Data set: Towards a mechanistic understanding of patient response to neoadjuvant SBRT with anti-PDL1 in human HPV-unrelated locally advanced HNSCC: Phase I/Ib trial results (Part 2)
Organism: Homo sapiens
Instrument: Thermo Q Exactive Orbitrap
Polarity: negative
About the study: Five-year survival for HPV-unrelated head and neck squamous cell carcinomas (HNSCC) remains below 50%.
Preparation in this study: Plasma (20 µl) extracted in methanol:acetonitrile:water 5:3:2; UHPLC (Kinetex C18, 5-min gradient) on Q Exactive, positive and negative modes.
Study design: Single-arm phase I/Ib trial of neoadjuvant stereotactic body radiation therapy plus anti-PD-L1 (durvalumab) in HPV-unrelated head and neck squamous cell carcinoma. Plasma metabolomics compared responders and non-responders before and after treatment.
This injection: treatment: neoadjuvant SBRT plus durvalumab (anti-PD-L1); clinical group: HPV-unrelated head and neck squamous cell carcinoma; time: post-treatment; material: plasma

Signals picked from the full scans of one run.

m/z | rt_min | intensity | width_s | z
438.966 | 0.56 | 1.7e6 | 4 | -
85.028 | 0.56 | 6.8e5 | 1 | -
440.961 | 0.56 | 6.1e5 | 4 | -
229.958 | 0.56 | 4.7e5 | 3 | -
292.945 | 0.57 | 1.5e6 | 5 | -
439.964 | 0.57 | 1.4e6 | 3 | -
246.939 | 0.57 | 1.3e6 | 5 | -
306.960 | 0.57 | 1.1e6 | 4 | -
293.942 | 0.57 | 1.1e6 | 4 | -
202.949 | 0.57 | 8.6e5 | 4 | -
407.004 | 0.57 | 5.6e5 | 3 | -
219.011 | 0.57 | 5.3e5 | 2 | -
203.947 | 0.57 | 3.9e5 | 4 | -
202.998 | 0.57 | 1.8e6 | 3 | 2
248.934 | 0.57 | 5.4e5 | 5 | -
261.942 | 0.57 | 4.6e5 | 4 | -
232.988 | 0.57 | 3.1e5 | 3 | -
307.958 | 0.58 | 6.2e5 | 3 | -
290.944 | 0.58 | 6.1e5 | 4 | -
294.940 | 0.58 | 5.8e5 | 5 | -
204.944 | 0.58 | 3.8e5 | 4 | -
308.956 | 0.58 | 3.6e5 | 4 | -
116.948 | 0.58 | 2.3e5 | 5 | -
435.958 | 0.59 | 2.7e6 | 3 | 1
630.993 | 0.59 | 2.7e6 | 3 | 1
391.032 | 0.59 | 1.9e6 | 3 | 1
244.938 | 0.59 | 4.9e5 | 3 | -
243.931 | 0.59 | 4.7e5 | 4 | -
537.931 | 0.59 | 3.7e5 | 2 | -
627.984 | 0.59 | 3.4e5 | 3 | -
304.960 | 0.59 | 3.2e5 | 4 | -
216.477 | 0.59 | 2.7e5 | 3 | -
88.010 | 0.59 | 2.6e5 | 1 | -
217.475 | 0.59 | 4.2e6 | 3 | 2
199.941 | 0.59 | 8.7e5 | 3 | -
406.992 | 0.59 | 2.5e5 | 3 | -
383.047 | 0.60 | 5.0e5 | 3 | -
98.954 | 0.60 | 4.5e5 | 3 | -
390.036 | 0.60 | 4.0e5 | 3 | -
69.008 | 0.60 | 2.8e5 | 3 | -
538.931 | 0.60 | 2.4e5 | 3 | -
341.898 | 0.60 | 2.2e5 | 2 | -
96.959 | 0.60 | 9.9e6 | 3 | -
112.936 | 0.60 | 1.5e6 | 3 | -
628.992 | 0.60 | 7.0e5 | 3 | -
536.933 | 0.60 | 6.3e5 | 3 | -
194.926 | 0.60 | 5.9e5 | 2 | -
190.800 | 0.60 | 4.8e5 | 3 | -
310.968 | 0.60 | 4.6e5 | 3 | -
534.932 | 0.60 | 2.4e5 | 2 | -
254.981 | 0.61 | 4.3e5 | 2 | -
191.019 | 0.61 | 1.3e9 | 3 | 1
111.007 | 0.61 | 4.7e7 | 3 | 1
173.008 | 0.61 | 2.0e7 | 3 | 1
87.007 | 0.61 | 1.5e7 | 3 | 1
129.018 | 0.61 | 1.1e7 | 3 | 1
147.029 | 0.61 | 4.9e6 | 3 | 1
85.028 | 0.61 | 4.8e6 | 3 | 1
84.020 | 0.61 | 1.5e6 | 1 | -
95.005 | 0.61 | 1.4e6 | 1 | -
133.013 | 0.61 | 1.2e6 | 2 | -
154.997 | 0.61 | 1.2e6 | 3 | -
238.833 | 0.61 | 1.1e6 | 3 | -
130.997 | 0.61 | 7.4e5 | 3 | -
128.010 | 0.61 | 6.9e5 | 1 | -
101.023 | 0.61 | 6.9e5 | 2 | -
191.239 | 0.61 | 6.8e5 | 3 | -
207.015 | 0.61 | 5.2e5 | 3 | -
145.013 | 0.61 | 4.9e5 | 2 | -
599.042 | 0.61 | 4.8e5 | 1 | -
230.030 | 0.61 | 4.5e5 | 3 | -
274.972 | 0.62 | 5.9e6 | 2 | 1
613.020 | 0.62 | 4.8e6 | 2 | 1
288.987 | 0.62 | 3.5e6 | 3 | 1
258.994 | 0.62 | 3.0e6 | 1 | -
420.993 | 0.62 | 2.8e6 | 2 | 1
168.998 | 0.62 | 2.6e6 | 2 | -
597.042 | 0.62 | 2.6e6 | 1 | -
405.016 | 0.62 | 2.5e6 | 1 | 1
273.010 | 0.62 | 1.8e6 | 1 | -
205.035 | 0.62 | 1.5e6 | 2 | -
154.983 | 0.62 | 1.3e6 | 2 | -
184.976 | 0.62 | 1.3e6 | 1 | -
170.960 | 0.62 | 1.1e6 | 2 | -
246.977 | 0.62 | 1.0e6 | 2 | -
126.987 | 0.62 | 8.9e5 | 1 | -
230.982 | 0.62 | 6.5e5 | 2 | -
142.965 | 0.62 | 4.5e5 | 1 | -
73.028 | 0.62 | 4.1e5 | 3 | -
228.966 | 0.62 | 3.9e5 | 1 | -
202.987 | 0.62 | 3.7e5 | 1 | -
634.989 | 0.62 | 3.0e5 | 1 | -
96.968 | 0.63 | 1.8e7 | 2 | -
405.028 | 0.63 | 3.8e6 | 1 | 1
146.045 | 0.63 | 3.5e6 | 2 | -
78.958 | 0.63 | 2.9e6 | 2 | -
132.029 | 0.63 | 2.2e5 | 2 | -
270.960 | 0.63 | 4.0e6 | 1 | -
248.978 | 0.63 | 3.4e6 | 1 | -
154.927 | 0.63 | 2.7e6 | 1 | -
213.001 | 0.63 | 2.1e6 | 2 | 1
160.841 | 0.63 | 1.9e6 | 2 | -
162.838 | 0.63 | 1.8e6 | 2 | -
328.919 | 0.63 | 1.7e6 | 1 | -
135.029 | 0.63 | 1.2e6 | 2 | -
272.957 | 0.63 | 1.2e6 | 1 | -
330.916 | 0.63 | 1.1e6 | 1 | -
134.893 | 0.63 | 9.5e5 | 2 | -
212.886 | 0.63 | 9.4e5 | 1 | -
195.050 | 0.63 | 7.6e5 | 2 | -
196.842 | 0.63 | 7.1e5 | 2 | -
214.883 | 0.63 | 6.9e5 | 1 | -
198.839 | 0.63 | 4.4e5 | 2 | -
259.007 | 0.63 | 4.3e5 | 1 | -
165.040 | 0.63 | 3.2e5 | 1 | -
136.890 | 0.63 | 2.7e5 | 1 | -
390.919 | 0.63 | 2.7e5 | 1 | -
193.035 | 0.63 | 2.5e5 | 1 | -
105.018 | 0.63 | 2.3e5 | 2 | -
296.038 | 0.63 | 2.2e5 | 1 | -
175.024 | 0.64 | 7.1e6 | 2 | 1
150.885 | 0.64 | 5.1e6 | 2 | -
326.759 | 0.64 | 3.3e6 | 1 | -
328.757 | 0.64 | 2.5e6 | 1 | -
154.880 | 0.64 | 1.8e6 | 1 | -
212.839 | 0.64 | 1.7e6 | 1 | -
132.945 | 0.64 | 1.4e6 | 1 | -
290.775 | 0.64 | 1.3e6 | 2 | -
128.891 | 0.64 | 1.0e6 | 1 | -
165.836 | 0.64 | 6.3e5 | 1 | -
163.839 | 0.64 | 6.0e5 | 1 | -
239.016 | 0.64 | 5.6e5 | 2 | -
234.868 | 0.64 | 5.4e5 | 1 | -
236.865 | 0.64 | 3.3e5 | 1 | -
350.901 | 0.64 | 2.5e5 | 1 | -
92.927 | 0.64 | 5.4e7 | 1 | -
94.924 | 0.64 | 3.7e7 | 1 | -
268.801 | 0.64 | 1.3e7 | 1 | -
270.798 | 0.64 | 8.4e6 | 1 | -
266.804 | 0.64 | 8.1e6 | 1 | -
96.921 | 0.64 | 6.3e6 | 1 | -
152.883 | 0.64 | 5.0e6 | 2 | -
288.778 | 0.64 | 4.5e6 | 2 | -
210.842 | 0.64 | 3.6e6 | 1 | -
278.830 | 0.64 | 2.8e6 | 1 | -
208.845 | 0.64 | 2.7e6 | 1 | -
272.795 | 0.64 | 2.6e6 | 1 | -
276.833 | 0.64 | 2.2e6 | 1 | -
138.874 | 0.64 | 1.6e6 | 1 | -
136.876 | 0.64 | 1.4e6 | 1 | -
280.827 | 0.64 | 1.4e6 | 1 | -
218.873 | 0.64 | 1.2e6 | 1 | -
220.871 | 0.64 | 1.1e6 | 1 | -
334.791 | 0.64 | 5.1e5 | 1 | -
89.023 | 0.65 | 9.7e7 | 2 | 1
146.982 | 0.65 | 1.4e7 | 1 | -
102.955 | 0.65 | 1.3e7 | 2 | 1
201.037 | 0.65 | 1.1e7 | 1 | -
80.915 | 0.65 | 1.0e7 | 1 | -
78.917 | 0.65 | 9.6e6 | 1 | -
145.050 | 0.65 | 9.0e6 | 1 | -
148.979 | 0.65 | 4.4e6 | 1 | -
286.861 | 0.65 | 1.4e6 | 1 | -
288.859 | 0.65 | 1.3e6 | 1 | -
228.902 | 0.65 | 9.3e5 | 2 | -
160.914 | 0.65 | 6.9e5 | 2 | -
300.877 | 0.65 | 6.2e5 | 1 | -
230.900 | 0.65 | 6.1e5 | 1 | -
302.874 | 0.65 | 5.5e5 | 1 | -
162.911 | 0.65 | 4.3e5 | 1 | -
290.856 | 0.65 | 3.8e5 | 1 | -
244.915 | 0.65 | 2.7e5 | 2 | -
157.011 | 0.65 | 7.3e6 | 1 | 1
116.971 | 0.65 | 4.5e6 | 2 | -
269.088 | 0.65 | 2.8e6 | 1 | 1
128.034 | 0.65 | 1.8e6 | 2 | -
118.968 | 0.65 | 1.5e6 | 2 | -
296.890 | 0.65 | 8.2e5 | 2 | -
170.943 | 0.65 | 7.6e5 | 2 | -
310.906 | 0.65 | 7.6e5 | 1 | -
203.020 | 0.65 | 5.4e5 | 1 | -
298.887 | 0.65 | 5.1e5 | 2 | -
282.958 | 0.65 | 5.0e5 | 1 | -
184.959 | 0.65 | 4.8e5 | 2 | -
312.903 | 0.65 | 4.6e5 | 1 | -
324.922 | 0.65 | 4.5e5 | 1 | -
242.918 | 0.65 | 4.3e5 | 2 | -
240.928 | 0.65 | 3.8e5 | 2 | -
260.980 | 0.65 | 3.6e5 | 1 | -
235.020 | 0.65 | 3.5e5 | 1 | -
164.956 | 0.65 | 3.4e5 | 3 | -
378.893 | 0.65 | 3.2e5 | 1 | -
392.909 | 0.65 | 2.9e5 | 1 | -
350.946 | 0.65 | 2.9e5 | 1 | -
254.944 | 0.65 | 2.9e5 | 1 | -
364.961 | 0.65 | 2.6e5 | 1 | -
104.034 | 0.65 | 2.5e5 | 2 | -
296.973 | 0.65 | 2.3e5 | 1 | -
172.940 | 0.65 | 2.3e5 | 2 | -
189.040 | 0.65 | 2.2e5 | 1 | -
